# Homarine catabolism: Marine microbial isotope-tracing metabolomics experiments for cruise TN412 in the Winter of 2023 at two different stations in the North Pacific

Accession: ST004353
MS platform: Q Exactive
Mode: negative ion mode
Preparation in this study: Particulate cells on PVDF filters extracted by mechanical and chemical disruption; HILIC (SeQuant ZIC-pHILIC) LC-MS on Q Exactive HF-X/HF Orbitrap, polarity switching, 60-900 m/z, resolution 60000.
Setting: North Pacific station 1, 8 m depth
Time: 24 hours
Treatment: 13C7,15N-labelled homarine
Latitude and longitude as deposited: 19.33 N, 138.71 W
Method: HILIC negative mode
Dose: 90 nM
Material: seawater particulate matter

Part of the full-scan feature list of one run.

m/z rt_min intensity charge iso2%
110.035 24.55 6.8e5 - -
85.003 24.55 6.6e5 - -
123.055 24.55 4.8e5 - -
67.029 24.55 3.3e5 - -
107.024 24.57 1.4e6 - -
95.024 24.57 1.4e6 - -
86.024 24.57 1.4e6 - -
108.019 24.57 9.4e5 - -
72.008 24.57 4.1e5 - -
82.040 24.57 3.8e5 - -
100.039 24.57 2.5e5 - -
94.029 24.60 4.8e5 - -
82.029 24.64 1.1e6 - -
110.035 24.64 6.4e5 - -
118.040 24.64 4.7e5 - -
62.996 24.66 4.7e6 - -
121.040 24.66 7.4e5 - -
61.001 24.66 6.2e5 - -
408.855 24.72 2.5e5 - -
68.013 24.77 3.8e6 - -
122.035 24.77 1.6e6 - -
98.024 24.77 1.6e6 - -
125.035 24.77 1.0e6 - -
111.019 24.77 8.2e5 - -
99.019 24.77 8.2e5 - -
66.009 24.77 7.9e5 - -
114.019 24.77 4.6e5 - -
72.992 24.77 4.4e5 - -
84.008 24.77 3.6e5 - -
100.003 24.77 2.9e5 - -
141.030 24.77 2.6e5 - -
355.873 24.79 2.5e5 - -
350.871 24.80 5.5e5 - -
416.842 24.80 5.3e5 - -
244.906 24.82 1.2e6 - -
310.878 24.82 8.0e5 - -
432.816 24.85 2.5e5 - -
204.913 24.86 2.0e6 1 8
366.845 24.86 3.3e5 - -
326.852 24.88 4.3e5 - -
95.985 24.88 4.2e5 - -
121.040 24.90 5.7e5 - -
61.001 24.91 3.5e5 - -
122.035 24.93 1.4e6 - -
118.957 24.93 5.8e5 - -
94.992 24.94 1.3e6 - -
82.029 24.94 8.9e5 - -
96.008 24.94 7.7e5 - -
113.035 24.94 7.5e5 - -
85.003 24.94 4.0e5 - -
116.959 24.96 7.5e6 - -
108.019 24.96 6.2e5 - -
94.980 24.96 3.1e5 - -
